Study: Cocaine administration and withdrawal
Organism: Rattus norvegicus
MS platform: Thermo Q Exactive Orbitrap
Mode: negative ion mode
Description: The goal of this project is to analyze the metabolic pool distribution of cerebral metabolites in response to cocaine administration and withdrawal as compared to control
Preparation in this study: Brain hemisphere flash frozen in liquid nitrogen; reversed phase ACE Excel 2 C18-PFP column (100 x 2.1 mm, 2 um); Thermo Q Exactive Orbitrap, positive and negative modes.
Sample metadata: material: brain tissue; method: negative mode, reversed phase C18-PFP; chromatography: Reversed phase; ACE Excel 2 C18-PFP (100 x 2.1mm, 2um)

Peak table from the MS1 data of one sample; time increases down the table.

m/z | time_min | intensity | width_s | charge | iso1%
709.0 | 0.74 | 1.1e4 | 2 | - | -
871.0 | 0.74 | 1.1e4 | 2 | - | -
766.5 | 0.74 | 7.6e3 | 2 | - | -
471.1 | 0.74 | 7.2e3 | 3 | - | -
889.1 | 0.75 | 5.6e4 | 2 | 1 | 33
355.2 | 0.75 | 2.9e4 | 3 | - | -
715.1 | 0.75 | 2.4e4 | 3 | 1 | 27
439.2 | 0.75 | 1.9e4 | 2 | - | -
617.7 | 0.75 | 1.8e4 | 3 | - | -
941.1 | 0.75 | 1.6e4 | 3 | 1 | 44
959.9 | 0.75 | 1.5e4 | 2 | 1 | 48
664.8 | 0.75 | 1.3e4 | 2 | - | -
619.0 | 0.75 | 8.5e3 | 3 | - | -
424.4 | 0.75 | 7.9e3 | 9 | - | -
726.0 | 0.75 | 7.7e3 | 3 | 1 | 65
320.0 | 0.75 | 7.4e3 | 2 | - | -
986.8 | 0.75 | 6.4e3 | 2 | - | -
444.0 | 0.75 | 2.6e4 | 2 | 1 | 23
697.1 | 0.75 | 2.4e4 | 3 | - | -
354.2 | 0.75 | 2.0e4 | 3 | - | -
456.1 | 0.75 | 1.8e4 | 2 | 1 | 21
220.4 | 0.75 | 1.6e4 | 2 | - | -
608.8 | 0.75 | 1.1e4 | 3 | 1 | 48
721.0 | 0.75 | 9.9e3 | 4 | - | -
800.2 | 0.75 | 9.7e3 | 2 | - | -
99.0 | 0.75 | 8.1e3 | 3 | - | -
530.3 | 0.75 | 7.8e3 | 2 | - | -
247.1 | 0.75 | 7.5e3 | 3 | - | -
206.1 | 0.75 | 7.1e3 | 4 | - | -
375.0 | 0.76 | 5.3e4 | 2 | - | -
207.8 | 0.76 | 3.2e4 | 3 | 1 | 13
948.1 | 0.76 | 1.7e4 | 2 | 1 | 61
561.9 | 0.76 | 1.6e4 | 3 | - | -
215.1 | 0.76 | 1.4e4 | 3 | - | -
283.2 | 0.76 | 1.2e4 | 3 | - | -
423.2 | 0.76 | 9.9e3 | 2 | - | -
188.1 | 0.76 | 9.7e3 | 3 | - | -
378.5 | 0.76 | 8.4e3 | 2 | - | -
845.0 | 0.77 | 5.5e4 | 2 | 1 | 34
166.0 | 0.77 | 4.5e4 | 2 | - | -
158.1 | 0.77 | 3.2e4 | 2 | - | -
362.1 | 0.77 | 2.5e4 | 2 | - | -
605.2 | 0.77 | 1.2e4 | 6 | - | -
367.1 | 0.77 | 1.1e4 | 4 | - | -
538.3 | 0.77 | 1.0e4 | 3 | - | -
159.1 | 0.77 | 8.3e3 | 3 | - | -
163.1 | 0.77 | 7.8e3 | 5 | - | -
450.1 | 0.77 | 6.9e3 | 2 | - | -
347.1 | 0.78 | 4.4e4 | 2 | 1 | 15
606.0 | 0.78 | 3.9e4 | 3 | 1 | 33
225.1 | 0.78 | 3.0e4 | 3 | 1 | 22
485.0 | 0.78 | 2.7e4 | 2 | 1 | 36
233.1 | 0.78 | 1.5e4 | 3 | - | -
732.2 | 0.78 | 7.5e3 | 3 | 1 | 35
216.2 | 0.79 | 1.1e4 | 4 | - | -
538.0 | 0.79 | 7.2e3 | 5 | - | -
426.1 | 0.79 | 6.5e3 | 2 | - | -
658.1 | 0.79 | 3.5e4 | 5 | 1 | 38
648.1 | 0.79 | 2.6e4 | 2 | 1 | 38
144.1 | 0.79 | 2.4e4 | 2 | - | -
443.0 | 0.79 | 1.7e4 | 4 | - | -
372.1 | 0.79 | 1.1e4 | 3 | 1 | 35
408.1 | 0.80 | 4.4e4 | 2 | 1 | 16
316.1 | 0.80 | 3.6e4 | 3 | 1 | 19
365.1 | 0.80 | 1.8e4 | 4 | 1 | 31
242.1 | 0.80 | 1.2e4 | 4 | - | -
278.1 | 0.80 | 1.2e4 | 3 | - | -
274.1 | 0.80 | 1.1e4 | 2 | - | -
706.1 | 0.80 | 1.0e4 | 2 | - | -
259.2 | 0.80 | 9.0e3 | 2 | - | -
767.1 | 0.80 | 7.6e3 | 3 | - | -
478.8 | 0.80 | 7.5e3 | 2 | - | -
867.9 | 0.80 | 6.9e3 | 2 | - | -
756.8 | 0.81 | 4.0e4 | 3 | 1 | 33
439.1 | 0.81 | 2.0e4 | 2 | 1 | 30
160.1 | 0.81 | 1.9e4 | 2 | - | -
185.1 | 0.81 | 1.5e4 | 3 | - | -
351.1 | 0.81 | 1.5e4 | 2 | - | -
414.0 | 0.81 | 1.3e4 | 2 | - | -
448.2 | 0.81 | 1.2e4 | 3 | 1 | 22
251.2 | 0.81 | 1.1e4 | 2 | - | -
532.1 | 0.81 | 1.0e4 | 3 | - | -
471.1 | 0.81 | 8.8e3 | 2 | - | -
196.0 | 0.81 | 8.7e3 | 2 | - | -
313.0 | 0.81 | 8.5e3 | 3 | - | -
442.4 | 0.81 | 7.9e3 | 4 | - | -
267.1 | 0.81 | 7.5e3 | 3 | - | -
529.1 | 0.81 | 7.2e3 | 3 | - | -
470.1 | 0.81 | 7.2e3 | 2 | - | -
691.2 | 0.81 | 6.9e3 | 3 | - | -
291.1 | 0.81 | 6.6e3 | 2 | - | -
239.2 | 0.81 | 1.0e4 | 4 | - | -
441.1 | 0.81 | 7.1e3 | 3 | - | -
595.0 | 0.82 | 1.1e4 | 3 | 1 | 41
256.2 | 0.83 | 3.6e4 | 3 | 1 | 15
425.1 | 0.83 | 3.2e4 | 3 | - | -
515.1 | 0.83 | 1.8e4 | 3 | 1 | 28
335.2 | 0.83 | 1.5e4 | 3 | 1 | 25
387.1 | 0.83 | 1.2e4 | 3 | - | -
839.2 | 0.83 | 9.4e3 | 3 | 1 | 68
601.2 | 0.84 | 1.8e4 | 7 | 1 | 32
760.1 | 0.84 | 7.7e3 | 3 | - | -
383.2 | 0.84 | 2.5e4 | 4 | 1 | 21
548.3 | 0.84 | 1.1e4 | 3 | - | -
201.1 | 0.84 | 8.0e3 | 5 | - | -
771.1 | 0.85 | 1.5e4 | 3 | 1 | 37
564.5 | 0.85 | 9.8e3 | 2 | - | -
194.1 | 0.86 | 8.8e3 | 5 | - | -
892.9 | 0.87 | 1.6e4 | 2 | 1 | 54
701.0 | 0.87 | 1.4e4 | 2 | 1 | 32
700.1 | 0.87 | 1.3e4 | 2 | - | -
620.0 | 0.87 | 1.2e4 | 2 | 1 | 29
197.1 | 0.87 | 4.3e4 | 2 | 1 | 12
196.1 | 0.87 | 3.1e4 | 2 | - | -
292.1 | 0.87 | 9.6e3 | 2 | 1 | 28
125.0 | 0.87 | 9.5e3 | 2 | - | -
325.2 | 0.87 | 8.0e3 | 2 | - | -
236.1 | 0.88 | 9.3e3 | 3 | - | -
321.2 | 0.88 | 9.0e3 | 2 | 1 | 26
683.0 | 0.88 | 7.0e3 | 2 | - | -
222.1 | 0.89 | 2.8e4 | 2 | 1 | 13
245.2 | 0.89 | 1.3e4 | 4 | - | -
206.1 | 0.89 | 6.5e3 | 3 | - | -
711.0 | 0.90 | 2.3e4 | 2 | 1 | 28
763.2 | 0.90 | 1.5e4 | 12 | - | -
215.1 | 0.90 | 9.1e3 | 2 | - | -
839.2 | 0.90 | 8.3e3 | 6 | - | -
820.2 | 0.90 | 6.6e3 | 2 | - | -
970.2 | 0.91 | 9.0e3 | 2 | 1 | 37
711.9 | 0.91 | 6.9e3 | 6 | 1 | 43
276.1 | 0.91 | 6.6e3 | 2 | - | -
359.1 | 0.91 | 2.0e4 | 3 | 1 | 21
827.2 | 0.91 | 1.4e4 | 2 | 1 | 41
256.2 | 0.91 | 1.3e4 | 2 | - | -
647.1 | 0.91 | 1.0e4 | 2 | 1 | 29
235.1 | 0.93 | 2.9e4 | 2 | - | -
172.1 | 0.93 | 2.4e4 | 3 | - | -
262.0 | 0.94 | 1.6e4 | 2 | 1 | 16
413.9 | 0.94 | 1.1e4 | 2 | - | -
387.1 | 0.94 | 1.0e4 | 3 | - | -
838.2 | 0.94 | 1.0e4 | 3 | - | -
228.1 | 0.94 | 8.9e3 | 2 | - | -
296.1 | 0.94 | 7.7e3 | 2 | - | -
237.2 | 0.94 | 6.5e3 | 2 | - | -
534.0 | 0.94 | 5.0e4 | 3 | 1 | 32
533.4 | 0.94 | 1.8e4 | 3 | - | -
605.0 | 0.94 | 9.2e3 | 2 | - | -
587.1 | 0.94 | 7.6e3 | 3 | 1 | 31
549.1 | 0.95 | 8.5e3 | 3 | - | -
318.1 | 0.96 | 1.1e4 | 2 | 1 | 14
919.1 | 0.96 | 8.6e3 | 3 | 1 | 55
831.0 | 0.97 | 9.2e3 | 3 | 1 | 31
199.1 | 0.97 | 2.9e4 | 2 | - | -
384.3 | 0.97 | 2.1e4 | 2 | 1 | 18
461.1 | 0.97 | 9.5e3 | 5 | 1 | 24
196.1 | 0.98 | 3.8e4 | 2 | - | -
190.1 | 0.98 | 1.4e4 | 2 | - | -
222.1 | 0.98 | 1.1e4 | 2 | - | -
862.1 | 0.98 | 7.7e3 | 5 | 1 | 51
229.1 | 0.99 | 1.3e4 | 2 | - | -
346.2 | 0.99 | 7.8e3 | 2 | 1 | 26
265.2 | 1.00 | 1.7e4 | 2 | 1 | 15
288.2 | 1.01 | 1.0e4 | 3 | 1 | 27
734.4 | 1.01 | 7.4e3 | 3 | 1 | 34
867.1 | 1.01 | 3.5e4 | 3 | 1 | 48
710.9 | 1.01 | 1.2e4 | 3 | 1 | 44
205.1 | 1.01 | 9.7e3 | 4 | - | -
160.0 | 1.01 | 8.6e3 | 2 | - | -
587.0 | 1.01 | 7.3e3 | 5 | - | -
201.1 | 1.02 | 4.0e4 | 4 | 1 | 15
949.1 | 1.02 | 1.9e4 | 2 | 1 | 37
187.1 | 1.02 | 1.4e4 | 3 | 1 | 16
853.1 | 1.02 | 8.0e3 | 2 | 1 | 45
971.1 | 1.03 | 1.8e4 | 2 | 1 | 44
245.1 | 1.03 | 1.7e4 | 2 | - | -
357.1 | 1.03 | 1.6e4 | 2 | 1 | 10
226.1 | 1.03 | 1.4e4 | 2 | - | -
589.1 | 1.03 | 7.4e3 | 2 | - | -
305.0 | 1.04 | 5.4e4 | 2 | 1 | 12
193.1 | 1.04 | 2.2e4 | 2 | - | -
549.0 | 1.04 | 8.3e3 | 3 | - | -
847.1 | 1.04 | 7.0e3 | 2 | 1 | 42
111.0 | 1.05 | 4.6e4 | 2 | - | -
366.1 | 1.05 | 4.3e4 | 2 | 1 | 20
372.1 | 1.05 | 2.8e4 | 2 | 1 | 20
547.9 | 1.05 | 1.0e4 | 2 | - | -
909.1 | 1.05 | 9.5e3 | 2 | 1 | 31
243.1 | 1.06 | 4.4e4 | 3 | 1 | 12
255.1 | 1.06 | 1.5e4 | 3 | - | -
342.2 | 1.07 | 1.3e4 | 2 | - | -
249.0 | 1.07 | 1.0e4 | 2 | - | -
256.2 | 1.07 | 9.2e3 | 3 | 1 | 24
448.0 | 1.07 | 7.0e3 | 2 | - | -
286.2 | 1.07 | 6.7e3 | 2 | - | -
300.0 | 1.08 | 2.8e4 | 2 | 1 | 19
817.0 | 1.08 | 2.7e4 | 2 | 1 | 37
259.1 | 1.08 | 2.3e4 | 2 | 1 | 12
358.1 | 1.08 | 8.3e3 | 4 | - | -
310.1 | 1.08 | 8.0e3 | 2 | 1 | 22
407.1 | 1.08 | 7.8e3 | 2 | - | -
445.2 | 1.08 | 7.5e3 | 2 | - | -
303.0 | 1.08 | 3.3e4 | 3 | 1 | 17
327.2 | 1.08 | 1.5e4 | 2 | 1 | 30
299.2 | 1.08 | 1.3e4 | 2 | - | -
196.1 | 1.08 | 1.1e4 | 2 | - | -
154.0 | 1.08 | 1.0e4 | 3 | - | -
302.1 | 1.08 | 8.7e3 | 3 | - | -
632.2 | 1.08 | 6.9e3 | 1 | - | -
628.0 | 1.09 | 1.9e4 | 2 | 1 | 21
925.2 | 1.09 | 1.5e4 | 12 | 1 | 34
729.0 | 1.09 | 1.1e4 | 2 | 1 | 36
625.0 | 1.09 | 1.1e4 | 2 | 1 | 36
345.2 | 1.09 | 7.3e3 | 2 | - | -
978.4 | 1.10 | 4.4e4 | 2 | - | -
397.1 | 1.10 | 2.1e4 | 2 | 1 | 19
230.1 | 1.10 | 1.9e4 | 2 | 1 | 23
215.1 | 1.10 | 1.0e4 | 2 | - | -
577.3 | 1.10 | 9.0e3 | 3 | 1 | 29
262.1 | 1.10 | 8.9e3 | 2 | 1 | 17
357.1 | 1.11 | 3.9e4 | 3 | - | -
245.1 | 1.11 | 2.4e4 | 2 | 1 | 14
394.1 | 1.11 | 1.6e4 | 2 | 1 | 23
413.2 | 1.12 | 2.0e4 | 6 | 1 | 29
872.9 | 1.12 | 1.5e4 | 2 | 1 | 28
145.0 | 1.12 | 1.1e4 | 2 | - | -
217.1 | 1.12 | 8.9e3 | 4 | - | -
402.1 | 1.12 | 8.9e3 | 2 | 1 | 21
122.0 | 1.13 | 4.3e4 | 2 | 1 | 10
253.0 | 1.13 | 4.0e4 | 3 | - | -
121.0 | 1.13 | 3.1e4 | 3 | - | -
271.0 | 1.13 | 1.6e4 | 2 | - | -
507.1 | 1.13 | 8.7e3 | 2 | 1 | 25
242.0 | 1.14 | 7.5e3 | 2 | - | -
165.0 | 1.15 | 4.1e4 | 3 | 1 | 12
254.1 | 1.15 | 1.8e4 | 3 | - | -
665.2 | 1.15 | 1.6e4 | 3 | 1 | 29
377.2 | 1.16 | 4.8e4 | 3 | 1 | 8
791.4 | 1.16 | 2.1e4 | 3 | 1 | 19
362.1 | 1.16 | 1.4e4 | 2 | 1 | 14
299.1 | 1.19 | 2.9e4 | 2 | 1 | 14
346.1 | 1.20 | 5.0e4 | 2 | 1 | 14
276.1 | 1.20 | 1.8e4 | 5 | - | -
767.0 | 1.21 | 1.4e4 | 2 | 1 | 33
233.1 | 1.21 | 8.9e3 | 2 | - | -
322.2 | 1.21 | 8.8e3 | 2 | 1 | 16
270.2 | 1.21 | 7.5e3 | 3 | - | -
286.1 | 1.22 | 1.1e4 | 2 | - | -
849.0 | 1.22 | 7.3e3 | 7 | 1 | 51
577.3 | 1.23 | 1.6e4 | 3 | 1 | 28
300.2 | 1.23 | 8.7e3 | 2 | 1 | 23
996.0 | 1.24 | 1.6e4 | 2 | 1 | 49
284.2 | 1.24 | 1.1e4 | 4 | 1 | 29
359.2 | 1.24 | 9.7e3 | 3 | 1 | 34
460.2 | 1.24 | 6.6e3 | 2 | 1 | 24
135.0 | 1.25 | 5.6e4 | 3 | 1 | 7
963.0 | 1.25 | 3.5e4 | 3 | 1 | 36
216.1 | 1.25 | 1.3e4 | 2 | 1 | 22
962.3 | 1.25 | 9.4e3 | 3 | - | -
203.2 | 1.25 | 6.7e3 | 2 | - | -
180.1 | 1.27 | 1.1e4 | 3 | - | -
361.2 | 1.27 | 6.7e3 | 3 | - | -
494.2 | 1.30 | 4.7e4 | 4 | 1 | 37
929.0 | 1.30 | 9.9e3 | 5 | - | -
358.2 | 1.30 | 8.7e3 | 4 | - | -
544.2 | 1.30 | 6.8e3 | 2 | - | -
235.1 | 1.31 | 1.0e4 | 3 | - | -
223.1 | 1.31 | 5.0e4 | 2 | 1 | 10
236.1 | 1.31 | 2.1e4 | 2 | - | -
277.1 | 1.31 | 8.8e3 | 4 | - | -
206.0 | 1.31 | 8.4e3 | 2 | - | -
245.2 | 1.31 | 7.8e3 | 3 | - | -
393.2 | 1.33 | 6.6e3 | 3 | - | -
461.3 | 1.34 | 1.6e4 | 2 | 1 | 22
230.1 | 1.34 | 9.5e3 | 2 | - | -
210.1 | 1.34 | 7.9e3 | 2 | - | -
243.1 | 1.34 | 1.6e4 | 3 | 1 | 29
396.3 | 1.34 | 8.7e3 | 2 | 1 | 29
575.2 | 1.35 | 5.3e4 | 3 | - | -
335.1 | 1.35 | 9.0e3 | 2 | - | -
342.2 | 1.36 | 1.1e4 | 3 | - | -
337.2 | 1.36 | 7.1e3 | 2 | - | -
215.2 | 1.36 | 6.5e3 | 2 | - | -
656.3 | 1.37 | 4.4e4 | 2 | 1 | 15
398.2 | 1.37 | 3.4e4 | 2 | 1 | 22
499.3 | 1.37 | 1.1e4 | 2 | 1 | 24
588.3 | 1.37 | 8.2e3 | 2 | - | -
137.1 | 1.37 | 8.0e3 | 2 | - | -
582.3 | 1.37 | 7.5e3 | 2 | - | -
491.3 | 1.37 | 7.0e3 | 2 | 1 | 46
370.2 | 1.38 | 2.1e4 | 2 | - | -
273.1 | 1.38 | 1.4e4 | 2 | - | -
748.7 | 1.38 | 6.9e3 | 2 | - | -
385.2 | 1.38 | 2.7e4 | 2 | 1 | 19
356.2 | 1.38 | 1.1e4 | 2 | - | -
760.5 | 1.38 | 1.0e4 | 4 | - | -
433.2 | 1.38 | 7.4e3 | 2 | - | -
829.3 | 1.38 | 6.5e3 | 3 | - | -
344.2 | 1.39 | 3.9e4 | 2 | - | -
884.4 | 1.39 | 3.4e4 | 2 | - | -
841.3 | 1.39 | 2.5e4 | 3 | 1 | 40
883.6 | 1.39 | 2.5e4 | 2 | - | -
329.1 | 1.39 | 1.6e4 | 2 | 1 | 20
930.1 | 1.39 | 1.1e4 | 3 | 1 | 22
929.3 | 1.39 | 1.1e4 | 4 | - | -
966.0 | 1.39 | 8.3e3 | 2 | - | -
360.2 | 1.39 | 7.3e3 | 2 | 1 | 38
556.4 | 1.40 | 1.7e4 | 3 | - | -
964.7 | 1.40 | 1.0e4 | 3 | - | -
148.0 | 1.40 | 8.8e3 | 2 | - | -
224.1 | 1.40 | 7.1e3 | 2 | - | -
869.3 | 1.40 | 6.7e3 | 3 | - | -
858.1 | 1.41 | 4.5e4 | 2 | 1 | 45
401.2 | 1.41 | 3.3e4 | 2 | 1 | 27
901.0 | 1.41 | 3.1e4 | 3 | - | -
188.1 | 1.41 | 2.4e4 | 2 | 1 | 19
860.1 | 1.41 | 1.8e4 | 3 | 1 | 25
579.1 | 1.41 | 1.7e4 | 2 | 1 | 60
358.2 | 1.41 | 1.5e4 | 2 | 1 | 23
581.2 | 1.41 | 1.1e4 | 2 | - | -
116.1 | 1.41 | 8.6e3 | 3 | - | -
911.4 | 1.41 | 7.2e3 | 2 | - | -
362.2 | 1.41 | 6.9e3 | 2 | - | -
274.1 | 1.41 | 1.4e4 | 2 | - | -
472.2 | 1.42 | 6.7e3 | 2 | - | -
438.0 | 1.43 | 4.9e4 | 1 | 1 | 29
194.1 | 1.43 | 3.6e4 | 2 | 1 | 13
523.0 | 1.43 | 2.5e4 | 2 | - | -
393.1 | 1.43 | 5.5e4 | 2 | 1 | 23
344.1 | 1.43 | 4.5e4 | 2 | 1 | 15
587.9 | 1.43 | 3.7e4 | 1 | 1 | 16
288.9 | 1.43 | 3.3e4 | 2 | 1 | 32
521.4 | 1.43 | 1.7e4 | 2 | - | -
155.1 | 1.43 | 1.6e4 | 2 | 1 | 4
469.0 | 1.43 | 1.2e4 | 2 | - | -
283.2 | 1.43 | 9.2e3 | 2 | - | -
197.1 | 1.43 | 7.1e3 | 12 | - | -
386.2 | 1.44 | 2.7e4 | 2 | 1 | 27
255.2 | 1.44 | 2.4e4 | 2 | - | -
281.2 | 1.44 | 1.7e4 | 2 | - | -
399.2 | 1.44 | 1.4e4 | 2 | - | -
306.2 | 1.44 | 1.0e4 | 2 | - | -
530.3 | 1.44 | 7.8e3 | 2 | - | -
370.2 | 1.44 | 6.9e3 | 2 | - | -
396.2 | 1.44 | 6.8e3 | 2 | - | -
423.0 | 1.45 | 4.9e4 | 3 | 1 | 25
329.2 | 1.45 | 2.6e4 | 2 | 1 | 26
359.2 | 1.45 | 6.5e3 | 1 | - | -
381.1 | 1.45 | 2.0e4 | 2 | 1 | 29
461.2 | 1.45 | 1.5e4 | 2 | - | -
404.2 | 1.45 | 9.7e3 | 2 | - | -
173.1 | 1.45 | 7.5e3 | 2 | - | -
298.1 | 1.45 | 6.8e3 | 2 | - | -
373.4 | 1.45 | 6.7e3 | 3 | - | -
555.1 | 1.45 | 6.5e3 | 3 | - | -
528.9 | 1.46 | 2.4e4 | 2 | 1 | 32
769.9 | 1.46 | 1.4e4 | 2 | 1 | 49
353.2 | 1.46 | 1.3e4 | 2 | - | -
723.0 | 1.46 | 8.5e3 | 2 | 1 | 25
678.2 | 1.47 | 2.2e4 | 2 | 1 | 48
459.2 | 1.47 | 9.8e3 | 2 | - | -
622.3 | 1.47 | 9.2e3 | 2 | - | -
146.1 | 1.47 | 8.9e3 | 2 | - | -
380.3 | 1.47 | 8.2e3 | 2 | - | -
257.1 | 1.47 | 5.6e4 | 2 | 1 | 13
476.0 | 1.47 | 5.1e4 | 1 | 1 | 27
501.2 | 1.48 | 2.3e4 | 2 | 1 | 26
454.2 | 1.48 | 1.7e4 | 2 | 1 | 32
290.1 | 1.48 | 9.9e3 | 2 | - | -
282.2 | 1.48 | 7.5e3 | 2 | - | -
204.0 | 1.49 | 3.4e4 | 2 | 1 | 16
160.0 | 1.49 | 9.4e3 | 1 | - | -
317.2 | 1.49 | 7.7e3 | 2 | - | -
505.1 | 1.49 | 7.3e3 | 3 | - | -
201.1 | 1.49 | 7.2e3 | 2 | - | -
305.1 | 1.50 | 2.3e4 | 2 | - | -
236.0 | 1.50 | 1.4e4 | 2 | - | -
307.2 | 1.50 | 1.2e4 | 1 | 1 | 27
453.2 | 1.50 | 9.6e3 | 3 | - | -
394.2 | 1.50 | 9.5e3 | 1 | - | -
224.2 | 1.50 | 8.8e3 | 3 | - | -
400.2 | 1.50 | 7.1e3 | 3 | - | -
429.2 | 1.50 | 7.0e3 | 2 | - | -
272.2 | 1.50 | 7.0e3 | 2 | - | -
389.1 | 1.50 | 6.8e3 | 3 | - | -
506.2 | 1.50 | 6.7e3 | 2 | - | -
243.1 | 1.51 | 3.5e4 | 2 | - | -
221.2 | 1.51 | 3.1e4 | 2 | - | -
440.2 | 1.51 | 2.3e4 | 2 | 1 | 23
244.1 | 1.51 | 1.2e4 | 2 | - | -
465.1 | 1.51 | 9.4e3 | 2 | - | -
481.3 | 1.51 | 6.9e3 | 4 | - | -
167.1 | 1.52 | 2.9e4 | 3 | 1 | 14
324.2 | 1.52 | 2.3e4 | 2 | 1 | 22
219.1 | 1.52 | 1.4e4 | 2 | - | -
225.2 | 1.52 | 1.4e4 | 2 | 1 | 20
289.2 | 1.52 | 1.3e4 | 3 | - | -
279.2 | 1.52 | 7.1e3 | 2 | - | -
314.2 | 1.53 | 5.7e4 | 2 | 1 | 13
350.1 | 1.53 | 2.2e4 | 5 | 1 | 26
362.2 | 1.53 | 9.4e3 | 4 | 1 | 39
